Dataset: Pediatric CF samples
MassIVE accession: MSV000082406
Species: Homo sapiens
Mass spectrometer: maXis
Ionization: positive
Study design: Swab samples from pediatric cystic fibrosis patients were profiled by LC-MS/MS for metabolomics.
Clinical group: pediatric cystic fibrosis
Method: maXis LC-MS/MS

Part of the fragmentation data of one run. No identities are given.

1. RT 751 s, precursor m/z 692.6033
DOMINANT, 70-100%: [255.2297]
MINOR, 10-30%: [256.2309 / 283.2616 / 284.2636 / 297.2797]
TRACE, 0-10%: [151.1097 / 173.1340 / 175.1311 / 207.1510 / 221.1365 / 381.2756 / 447.2827 / 667.7906 / 668.1307 / 689.5183 / 690.5542 / 692.6002]

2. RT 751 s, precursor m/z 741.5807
DOMINANT, 70-100%: [741.5789]
MINOR, 10-30%: [255.2306 / 256.2312 / 283.2627 / 403.2437 / 738.6265 / 739.5059 / 739.5874]
TRACE, 0-10%: [117.0578 / 166.9212 / 177.1174 / 177.1610 / 179.1051 / 181.1949 / 257.2486 / 283.1665 / 353.2537 / 367.1387 / 397.3658 / 409.7608 / 438.8083 / 445.2764 / 485.3944 / 607.0188 / 633.4620 / 667.4697 / 737.6459 / 738.5729]

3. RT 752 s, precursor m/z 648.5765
DOMINANT, 70-100%: [337.1033]
MINOR, 10-30%: [255.2310 / 338.1085]
TRACE, 0-10%: [283.2610]

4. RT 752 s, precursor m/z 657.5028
DOMINANT, 70-100%: [309.2754 / 655.5322]
MAJOR, 30-70%: [654.5306 / 657.5048]
MINOR, 10-30%: [141.0141 / 157.1224 / 175.1331 / 195.1209 / 239.1503 / 310.2845 / 311.2965 / 317.1717 / 345.2044 / 389.2518 / 498.4167 / 505.3411 / 590.4406 / 621.4194 / 653.5241]
TRACE, 0-10%: [161.1112 / 209.1510 / 250.2138 / 291.2220 / 359.3131 / 371.2446 / 447.2966 / 496.9239 / 589.4501]

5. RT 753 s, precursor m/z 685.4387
DOMINANT, 70-100%: [685.4333]
MINOR, 10-30%: [175.1368 / 447.2900]
TRACE, 0-10%: [117.0911 / 133.0848 / 186.1228 / 215.1442 / 227.1599 / 233.1736 / 255.1522 / 264.2643 / 300.2887 / 373.2429 / 379.2347 / 385.2358 / 389.2479 / 401.2689 / 437.3065 / 438.2845 / 445.2894 / 505.3345 / 563.3757 / 612.9128 / 621.4151 / 677.4467 / 679.4517 / 680.4689 / 683.5536]

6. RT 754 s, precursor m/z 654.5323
DOMINANT, 70-100%: [337.1030]
MAJOR, 30-70%: [338.1077]
MINOR, 10-30%: [654.5329]
TRACE, 0-10%: [309.2802 / 317.1722 / 371.2563 / 651.5510 / 652.5566]

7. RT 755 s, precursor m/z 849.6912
DOMINANT, 70-100%: [849.6921]
MAJOR, 30-70%: [565.4185 / 847.6675]
MINOR, 10-30%: [117.0985 / 226.9556 / 233.1870 / 247.2285 / 283.2639 / 309.2804 / 328.7479 / 400.2530 / 413.3775 / 421.3484 / 563.4080 / 703.5081 / 779.5660 / 846.6645]
TRACE, 0-10%: [145.0930 / 149.0457 / 158.9622 / 195.1395 / 207.2098 / 241.2139 / 333.0099 / 539.8407 / 580.4730 / 781.6552 / 845.6859]

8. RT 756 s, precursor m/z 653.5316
DOMINANT, 70-100%: [337.1029]
MAJOR, 30-70%: [653.5291]
MINOR, 10-30%: [338.1059]
TRACE, 0-10%: [651.5542]

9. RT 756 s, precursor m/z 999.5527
DOMINANT, 70-100%: [337.1038]
MINOR, 10-30%: [338.1048 / 685.4313]
TRACE, 0-10%: [686.4321]

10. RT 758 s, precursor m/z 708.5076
DOMINANT, 70-100%: [365.1324]
MAJOR, 30-70%: [495.2655 / 551.3294 / 607.3887 / 663.4487]
MINOR, 10-30%: [366.1350 / 552.3360 / 608.3944 / 639.4966 / 640.4968 / 664.4598 / 665.4639 / 705.5530]
TRACE, 0-10%: [120.0587 / 175.1432 / 213.1597 / 267.1570 / 277.2372 / 279.1540 / 337.0984 / 361.2287 / 439.1991 / 496.2715 / 505.3298 / 612.4056 / 686.8017 / 688.1422 / 706.5594]

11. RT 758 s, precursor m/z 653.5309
DOMINANT, 70-100%: [337.1031]
MAJOR, 30-70%: [653.5289]
MINOR, 10-30%: [338.1074 / 651.5455]
TRACE, 0-10%: [317.1728]

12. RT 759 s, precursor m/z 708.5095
DOMINANT, 70-100%: [365.1352 / 607.3890]
MAJOR, 30-70%: [495.2660 / 551.3260 / 608.3932 / 663.4548]
MINOR, 10-30%: [366.1354 / 496.2659 / 552.3295 / 664.4533]
TRACE, 0-10%: [115.0751 / 175.1490 / 267.1590 / 284.2631 / 329.2130 / 361.2377 / 379.2473 / 438.2840 / 439.1944 / 553.3356 / 609.3970 / 639.4973 / 640.5048 / 665.4618 / 706.5981]

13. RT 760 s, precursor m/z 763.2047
DOMINANT, 70-100%: [233.1749]
MAJOR, 30-70%: [100.1132 / 108.0856 / 117.0922 / 157.1227 / 175.1323 / 273.1877 / 291.2127 / 305.8741 / 389.2452 / 447.2916 / 505.3316 / 525.3493 / 563.3664 / 621.4173 / 679.4601 / 737.5255 / 761.5918]
MINOR, 10-30%: [244.1669 / 267.8483 / 309.2824 / 408.2574 / 496.3243 / 506.3370 / 554.8705 / 663.4559 / 664.4529 / 763.2015]

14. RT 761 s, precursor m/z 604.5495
DOMINANT, 70-100%: [255.2308]
MAJOR, 30-70%: [365.1335]
MINOR, 10-30%: [256.2373 / 261.1130 / 262.1378 / 283.2581 / 337.1086]
TRACE, 0-10%: [163.1444 / 173.1303 / 183.0998 / 197.0804 / 207.0950 / 221.9346 / 226.9470 / 259.1662 / 260.1309 / 261.1516 / 289.1035 / 292.3228 / 295.2044 / 320.2407 / 337.2953 / 350.8728 / 389.2498 / 396.3714 / 400.7611 / 473.3765 / 602.5658]

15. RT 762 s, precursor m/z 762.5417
DOMINANT, 70-100%: [117.0902 / 233.1746]
MAJOR, 30-70%: [157.1211 / 175.1342 / 302.2059 / 389.2545 / 447.2893 / 505.3285 / 563.3760 / 621.4160 / 679.4593 / 737.5041 / 762.5506]
MINOR, 10-30%: [115.0740 / 186.1213 / 291.2122 / 351.2177 / 380.2552 / 409.2652 / 438.2771 / 438.7920 / 467.3037 / 467.8124 / 506.3373 / 554.8721 / 680.4606 / 692.6168 / 738.4918]

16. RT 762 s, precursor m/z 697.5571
DOMINANT, 70-100%: [697.5643]
MAJOR, 30-70%: [695.5823]
MINOR, 10-30%: [307.2672 / 695.5193]
TRACE, 0-10%: [101.0933 / 158.9656 / 186.1368 / 193.1164 / 218.1348 / 221.1533 / 223.1293 / 249.8255 / 255.2348 / 256.2339 / 283.2635 / 293.2133 / 309.2711 / 330.2066 / 360.2466 / 361.2228 / 369.2959 / 381.0381 / 395.2592 / 395.3791 / 397.2742 / 411.2845 / 415.2851 / 608.3800]

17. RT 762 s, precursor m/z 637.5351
DOMINANT, 70-100%: [637.5334]
MAJOR, 30-70%: [325.2003]
MINOR, 10-30%: [327.1993 / 337.1031 / 635.5228]
TRACE, 0-10%: [97.1005 / 135.1149 / 155.1021 / 161.1343 / 201.1638 / 209.1474 / 226.9501 / 237.1153 / 243.1776 / 250.2516 / 262.2513 / 284.2621 / 293.1841 / 299.1595 / 317.2274 / 354.3543 / 357.2363 / 365.0074 / 365.1333 / 380.2449 / 497.3336 / 550.4840 / 555.3662]

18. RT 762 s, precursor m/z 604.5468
DOMINANT, 70-100%: [255.2309]
MAJOR, 30-70%: [365.1364]
MINOR, 10-30%: [256.2334 / 283.2659 / 284.2614]
TRACE, 0-10%: [97.0249 / 135.1033 / 191.1402 / 195.1060 / 196.1017 / 197.0803 / 215.1224 / 243.0930 / 259.1452 / 261.0982 / 309.2785 / 317.0731 / 319.1862 / 353.2194 / 363.2087 / 366.1476 / 417.3246 / 513.4418 / 602.4585]

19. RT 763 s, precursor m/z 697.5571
DOMINANT, 70-100%: [697.5575]
MAJOR, 30-70%: [695.5797]
MINOR, 10-30%: [151.1117 / 264.2676 / 337.1042 / 387.2519 / 413.2804 / 415.2722 / 695.5377]
TRACE, 0-10%: [94.0711 / 106.0752 / 214.9736 / 231.1720 / 239.1573 / 255.2304 / 258.2392 / 267.1634 / 283.2633 / 335.2260 / 365.1363 / 383.2108 / 389.2313 / 397.2738 / 585.4438 / 591.5087 / 680.6636 / 695.4551 / 695.7924]

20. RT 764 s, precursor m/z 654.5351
DOMINANT, 70-100%: [337.1026]
MAJOR, 30-70%: [338.1073]
MINOR, 10-30%: [651.5499 / 654.5354]
TRACE, 0-10%: [309.2775 / 317.1693 / 339.1090 / 343.2231 / 652.5569]

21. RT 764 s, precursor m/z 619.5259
DOMINANT, 70-100%: [619.5237]
TRACE, 0-10%: [109.1018 / 111.1163 / 133.1060 / 135.1025 / 158.9691 / 216.9202 / 218.9202 / 219.0944 / 233.1816 / 250.2558 / 261.1574 / 261.1968 / 262.2455 / 283.2609 / 303.1831 / 305.2516 / 309.2756 / 310.2840 / 311.2894 / 312.2876 / 333.1959 / 334.2033 / 337.2165 / 486.4037 / 555.4141 / 573.3876 / 616.5925]

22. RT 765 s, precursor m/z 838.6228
DOMINANT, 70-100%: [233.1732]
MAJOR, 30-70%: [117.0926 / 157.1224 / 311.3059 / 505.3441 / 835.6492 / 836.6608 / 836.7126]
MINOR, 10-30%: [115.0764 / 175.1399 / 206.1438 / 215.1495 / 291.2114 / 298.8786 / 309.2266 / 312.2968 / 427.8029 / 438.2743 / 487.3253 / 498.7063 / 558.4155 / 563.3788 / 641.4772 / 738.5121 / 791.5870 / 795.5450 / 835.6925 / 836.6074]

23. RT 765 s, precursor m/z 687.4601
DOMINANT, 70-100%: [685.4380]
MINOR, 10-30%: [175.1334 / 687.4663]
TRACE, 0-10%: [117.0911 / 157.1238 / 186.1220 / 215.1456 / 291.2124 / 389.2531 / 409.2634 / 438.2881 / 447.2952 / 467.3066 / 505.3365 / 563.3766 / 621.4142 / 622.4196 / 679.4634 / 680.4585]

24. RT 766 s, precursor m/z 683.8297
DOMINANT, 70-100%: [175.1329 / 233.1733]
MAJOR, 30-70%: [115.0761 / 117.0915 / 157.1230 / 186.1241 / 291.2169 / 365.1378 / 389.2514 / 447.2925 / 505.3314 / 563.3788 / 607.3865 / 621.4114 / 663.4501 / 664.4512 / 679.4610]
MINOR, 10-30%: [302.2087 / 331.2123 / 390.2552 / 409.2680 / 438.2862 / 467.3056 / 496.8318 / 564.3840 / 608.3921 / 665.4604 / 681.5431]

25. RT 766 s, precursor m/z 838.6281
DOMINANT, 70-100%: [838.6349]
MAJOR, 30-70%: [175.1306 / 311.2979]
MINOR, 10-30%: [99.0813 / 115.0745 / 117.0907 / 157.1248 / 177.1175 / 177.1549 / 186.1218 / 233.1761 / 235.1650 / 312.2933 / 380.2419 / 389.2544 / 409.2661 / 447.2871 / 496.3246 / 505.3354 / 525.3475 / 563.3694 / 583.8877 / 679.4506 / 706.6288 / 737.5735 / 795.5487 / 835.6217 / 836.6338]

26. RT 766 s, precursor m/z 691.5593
DOMINANT, 70-100%: [255.2301]
MAJOR, 30-70%: [283.2619 / 297.2781 / 379.2587 / 380.2590 / 691.5643]
MINOR, 10-30%: [125.0933 / 157.1018 / 179.1043 / 227.1595 / 233.2318 / 256.2302 / 298.2842 / 506.3519 / 579.4720 / 687.8007 / 688.1236 / 688.4548 / 688.5140 / 689.4750 / 689.5148]
TRACE, 0-10%: [117.0938 / 205.1548 / 216.9196 / 341.3154 / 525.3643 / 641.9398 / 666.9768]

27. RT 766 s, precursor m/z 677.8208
DOMINANT, 70-100%: [365.1338]
MAJOR, 30-70%: [337.1027]
MINOR, 10-30%: [366.1385 / 607.3909 / 663.4528]
TRACE, 0-10%: [175.1304 / 233.1757 / 338.1025 / 664.4545 / 675.5217]

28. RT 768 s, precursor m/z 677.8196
DOMINANT, 70-100%: [365.1349]
MAJOR, 30-70%: [337.1023]
MINOR, 10-30%: [338.1078 / 366.1367 / 551.3262 / 607.3903 / 663.4493]
TRACE, 0-10%: [233.1725 / 495.2621 / 505.3328 / 552.3281 / 608.3870]

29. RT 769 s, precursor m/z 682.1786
DOMINANT, 70-100%: [365.1336]
MAJOR, 30-70%: [175.1320 / 337.1028 / 663.4532]
MINOR, 10-30%: [117.0903 / 233.1739 / 273.1869 / 338.1081 / 366.1372 / 389.2466 / 447.2924 / 505.3311 / 563.3778 / 607.3914 / 621.4156 / 664.4521 / 679.4589]
TRACE, 0-10%: [186.1256 / 215.1431 / 291.2158 / 438.2844 / 506.3398 / 525.3554 / 551.3266 / 608.3918 / 622.4240 / 679.5341 / 680.4587]

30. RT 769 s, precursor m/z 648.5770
DOMINANT, 70-100%: [337.1027]
MINOR, 10-30%: [255.2308 / 338.1113]
TRACE, 0-10%: [256.2395 / 283.2631 / 307.1861]

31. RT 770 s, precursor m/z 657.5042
DOMINANT, 70-100%: [317.1719]
MAJOR, 30-70%: [309.2774 / 654.5369 / 657.5082]
MINOR, 10-30%: [307.2597 / 318.1743 / 655.5425]
TRACE, 0-10%: [108.0964 / 145.0994 / 151.1104 / 173.1320 / 247.0964 / 308.2622 / 310.2817 / 311.2877 / 315.0352 / 317.1335 / 329.2421 / 337.0904 / 340.1169 / 345.2024 / 346.2168 / 371.2515 / 381.3034 / 445.2320 / 655.4595 / 655.4838 / 655.6140]

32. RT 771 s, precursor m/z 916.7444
DOMINANT, 70-100%: [309.2789]
MAJOR, 30-70%: [310.2802]
MINOR, 10-30%: [226.9511 / 365.1330 / 916.7476]
TRACE, 0-10%: [115.0775 / 140.1165 / 141.0883 / 143.1049 / 149.1318 / 152.1183 / 175.1328 / 192.1815 / 206.1337 / 233.0292 / 291.2159 / 337.1022 / 353.2864 / 408.2993 / 521.4035 / 525.3531 / 525.8421 / 529.3472 / 576.4976 / 664.5914 / 697.5441 / 913.6628 / 914.7278]

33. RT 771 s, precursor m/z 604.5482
DOMINANT, 70-100%: [255.2304]
MINOR, 10-30%: [256.2312 / 283.2607 / 365.1379]
TRACE, 0-10%: [95.0832 / 125.0940 / 133.0980 / 145.1017 / 161.1320 / 189.1255 / 205.0433 / 205.0894 / 215.1733 / 233.0256 / 233.0798 / 263.1690 / 291.1883 / 295.1944 / 358.1313 / 389.3033 / 437.3666 / 496.3333 / 602.4733]

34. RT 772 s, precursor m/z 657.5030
DOMINANT, 70-100%: [317.1712 / 657.5056]
MAJOR, 30-70%: [309.2762 / 654.5303 / 655.5496]
MINOR, 10-30%: [133.1053 / 226.9499 / 307.2598 / 308.2603 / 311.2900 / 317.2411 / 318.1808 / 345.2059 / 653.5379]
TRACE, 0-10%: [111.1195 / 145.0974 / 149.1313 / 176.1529 / 216.9198 / 258.1805 / 261.1755 / 280.2647 / 327.1954 / 357.2560 / 371.2399 / 383.3078 / 602.4244 / 653.8766]

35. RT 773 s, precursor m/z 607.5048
DOMINANT, 70-100%: [255.2302]
MAJOR, 30-70%: [295.2017 / 296.2033]
MINOR, 10-30%: [256.2323 / 283.2593]
TRACE, 0-10%: [85.1009 / 110.1048 / 121.1030 / 132.9935 / 158.9612 / 195.1287 / 209.0836 / 209.1087 / 240.9030 / 282.2932 / 297.2031 / 304.9924 / 337.0995 / 409.2209 / 411.3506 / 411.3772 / 604.4591 / 605.4094 / 605.4623 / 605.5075]

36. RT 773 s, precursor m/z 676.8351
DOMINANT, 70-100%: [365.1344]
MAJOR, 30-70%: [337.1032]
MINOR, 10-30%: [366.1379]
TRACE, 0-10%: [338.1033 / 447.2968 / 663.4456]

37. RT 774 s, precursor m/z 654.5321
DOMINANT, 70-100%: [337.1024]
MAJOR, 30-70%: [338.1049]
MINOR, 10-30%: [651.5487 / 654.5324]
TRACE, 0-10%: [153.0922 / 309.2763 / 317.1678 / 371.2577 / 652.5574]

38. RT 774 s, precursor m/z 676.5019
DOMINANT, 70-100%: [365.1343]
MAJOR, 30-70%: [337.1018]
MINOR, 10-30%: [366.1345]
TRACE, 0-10%: [175.1342 / 226.9506 / 338.1107 / 673.5280 / 674.5522]

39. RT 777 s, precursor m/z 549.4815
DOMINANT, 70-100%: [549.4801]
MINOR, 10-30%: [133.0978 / 337.0993 / 339.0938 / 365.1337]
TRACE, 0-10%: [147.0786 / 207.1329 / 353.2106 / 499.4641]

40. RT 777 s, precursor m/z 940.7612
DOMINANT, 70-100%: [283.2605]
MAJOR, 30-70%: [940.7645]
MINOR, 10-30%: [117.0935 / 160.1215 / 178.1271 / 181.1594 / 221.1448 / 226.9511 / 337.0986 / 937.6671 / 937.7730 / 938.9856]
TRACE, 0-10%: [89.0591 / 179.0629 / 180.1120 / 225.1123 / 281.2458 / 283.2951 / 284.2648 / 289.1850 / 327.2920 / 353.2148 / 370.3458 / 429.2985 / 468.1834 / 613.4656 / 629.4839 / 938.7328]

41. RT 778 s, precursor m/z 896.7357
DOMINANT, 70-100%: [283.2596]
MAJOR, 30-70%: [896.7361]
MINOR, 10-30%: [124.0908 / 157.1150 / 217.1959 / 226.9502 / 272.2833 / 284.2733 / 511.4195 / 893.6995 / 894.7274]
TRACE, 0-10%: [115.0772 / 121.1038 / 207.1394 / 231.1741 / 245.1469 / 289.1835 / 416.2500 / 421.2538 / 557.4135 / 580.3187 / 581.3538 / 581.4291 / 615.4530 / 681.5482 / 699.4446 / 879.6877 / 894.6556]

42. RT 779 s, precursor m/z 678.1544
DOMINANT, 70-100%: [365.1337]
MAJOR, 30-70%: [337.1021]
MINOR, 10-30%: [338.1069 / 366.1406]
TRACE, 0-10%: [117.0913 / 175.1330 / 233.1755 / 291.2190 / 563.3759 / 675.5100]

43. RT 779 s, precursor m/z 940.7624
DOMINANT, 70-100%: [283.2604]
MAJOR, 30-70%: [284.2628 / 940.7677]
MINOR, 10-30%: [117.0935 / 125.0954 / 141.1644 / 443.3527 / 937.6733]
TRACE, 0-10%: [178.1147 / 191.1119 / 213.1613 / 221.1467 / 283.3070 / 315.3147 / 325.2056 / 327.2973 / 329.2058 / 359.2033 / 381.2323 / 417.3270 / 469.3623 / 499.3559 / 582.3673 / 713.5418 / 823.6199 / 883.6567 / 936.7172 / 937.7645]

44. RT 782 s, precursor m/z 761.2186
DOMINANT, 70-100%: [233.1735]
MAJOR, 30-70%: [117.0916 / 157.1238 / 175.1309 / 244.1663 / 291.2170 / 737.4992]
MINOR, 10-30%: [115.0737 / 186.1224 / 234.1749 / 273.1843 / 349.2628 / 389.2472 / 400.2576 / 409.2645 / 429.2834 / 438.2869 / 445.2265 / 447.2921 / 448.3045 / 496.3287 / 505.3372 / 554.3701 / 563.3696 / 621.4099 / 679.4505 / 758.5536 / 759.5728]

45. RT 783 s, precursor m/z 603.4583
DOMINANT, 70-100%: [255.2318]
MAJOR, 30-70%: [365.1376 / 603.4598]
MINOR, 10-30%: [135.1171 / 256.2343 / 261.1031 / 261.1398 / 291.1932 / 292.1946 / 295.2696 / 297.2769 / 299.2190 / 300.2229 / 310.3314 / 493.4211 / 601.4712]
TRACE, 0-10%: [93.0677 / 133.0830 / 189.0491 / 209.0789 / 227.1249 / 284.2736 / 295.2147 / 327.2374 / 337.1123 / 396.3694 / 437.3421 / 601.3118]

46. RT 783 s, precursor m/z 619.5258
DOMINANT, 70-100%: [619.5235]
MINOR, 10-30%: [304.1968 / 311.2981]
TRACE, 0-10%: [160.1171 / 211.0906 / 219.2097 / 221.1174 / 224.0995 / 235.1019 / 255.2156 / 256.2408 / 263.2279 / 275.1906 / 303.1910 / 307.1017 / 312.2950 / 323.1998 / 337.1013 / 339.2203 / 366.2049 / 617.4534 / 617.4977]

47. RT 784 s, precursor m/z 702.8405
DOMINANT, 70-100%: [365.1358]
MAJOR, 30-70%: [226.9502]
MINOR, 10-30%: [117.0896 / 157.1234 / 158.9626 / 163.0745 / 212.1579 / 227.1612 / 233.1732 / 234.1761 / 273.1857 / 291.2281 / 307.2627 / 308.2699 / 312.2939 / 362.9293 / 366.1350 / 387.2377 / 409.2668 / 411.3615 / 496.3312 / 505.3222 / 512.8511 / 561.3580 / 621.4261 / 679.4639 / 700.5651 / 700.6149]

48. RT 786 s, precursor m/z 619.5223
DOMINANT, 70-100%: [619.5267]
MAJOR, 30-70%: [311.2966]
MINOR, 10-30%: [283.2608 / 305.2032 / 337.0981 / 365.1353 / 409.2642 / 617.5148]
TRACE, 0-10%: [85.0686 / 107.0858 / 107.9680 / 133.1046 / 137.0930 / 139.0735 / 248.1644 / 263.2469 / 299.2192 / 303.1862 / 304.1964 / 305.1783 / 308.1045 / 312.2986 / 325.2772 / 332.2114 / 338.9668 / 370.3011 / 616.4974 / 617.3793]

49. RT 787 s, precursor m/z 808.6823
DOMINANT, 70-100%: [283.2616]
MINOR, 10-30%: [233.1600 / 235.1378 / 261.2328 / 284.2612 / 337.1038 / 479.3448 / 549.4247 / 805.5692 / 805.6573 / 806.5223 / 806.6279 / 806.6750 / 808.6705]
TRACE, 0-10%: [107.0939 / 109.1056 / 134.0833 / 161.0217 / 185.1278 / 190.1466 / 223.0988 / 247.2436 / 309.2330 / 355.2836 / 396.3759 / 612.9202 / 709.5452 / 764.1797]

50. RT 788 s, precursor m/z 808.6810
DOMINANT, 70-100%: [283.2609]
MINOR, 10-30%: [183.1000 / 184.0756 / 226.9500 / 284.2639 / 808.6873]
TRACE, 0-10%: [96.0902 / 121.1049 / 124.0882 / 138.0580 / 139.1119 / 141.0807 / 146.9770 / 147.1193 / 177.0939 / 239.1569 / 303.0808 / 337.2657 / 361.2126 / 365.1244 / 413.3709 / 549.4387 / 556.0837 / 586.5201 / 643.5212 / 805.5891 / 805.6451 / 806.5845]

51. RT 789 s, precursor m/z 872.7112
DOMINANT, 70-100%: [309.2774]
MINOR, 10-30%: [121.1021 / 147.1141 / 161.1382 / 162.1423 / 226.9530 / 233.1745 / 285.0883 / 310.2812 / 337.1117 / 430.9081 / 495.3452 / 599.5202 / 694.6049 / 872.7216]
TRACE, 0-10%: [137.1371 / 148.0098 / 149.1147 / 159.1151 / 189.1648 / 191.1833 / 244.1628 / 262.1151 / 301.0248 / 341.2816 / 597.0154 / 715.5588 / 870.7212]
